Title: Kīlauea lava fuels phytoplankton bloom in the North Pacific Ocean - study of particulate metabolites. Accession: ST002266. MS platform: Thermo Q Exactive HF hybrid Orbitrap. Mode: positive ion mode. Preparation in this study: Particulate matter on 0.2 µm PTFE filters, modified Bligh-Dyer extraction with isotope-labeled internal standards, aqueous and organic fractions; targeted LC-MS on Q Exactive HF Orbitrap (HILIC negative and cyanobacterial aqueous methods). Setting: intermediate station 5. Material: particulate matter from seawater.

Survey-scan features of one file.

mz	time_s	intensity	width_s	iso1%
125.0380	524	1.4e5	144	-
198.0171	524	3.8e4	3	-
212.1645	524	3.9e4	2	-
166.1590	525	4.6e4	3	-
131.0350	525	3.4e4	7	-
99.0141	525	4.0e4	8	-
432.2382	526	1.2e5	2	30
387.1802	526	2.3e5	3	25
404.2068	526	1.9e5	3	26
209.0767	526	6.8e4	3	-
143.5621	526	3.5e4	23	-
122.5372	526	4.4e4	29	-
141.9833	526	4.3e4	2	-
102.0410	526	8.1e4	13	-
102.0273	527	8.6e4	17	-
229.1797	527	4.4e4	4	-
122.5563	528	4.5e4	14	-
141.9829	528	3.8e4	5	-
144.9941	528	3.7e4	7	-
95.0496	528	2.0e5	4	-
111.5221	528	4.9e4	10	-
111.0205	529	5.4e5	16	-
102.0916	529	5.7e4	2	-
167.0702	529	5.0e4	10	-
109.0227	529	5.2e5	541	-
213.1848	529	4.8e4	4	-
102.3007	529	3.6e4	8	-
199.9879	530	8.9e5	27	-
141.9834	530	4.8e4	10	-
144.9681	530	3.6e4	25	-
195.1016	530	1.2e5	18	16
99.0139	530	3.6e4	2	-
188.5634	531	1.9e5	11	-
102.0916	531	6.7e4	3	-
198.0171	531	3.9e4	3	-
288.2532	531	3.6e4	3	-
183.9885	532	5.1e4	10	-
156.9906	532	2.0e5	3	-
124.0425	532	1.1e5	1	-
222.6208	532	5.9e4	6	-
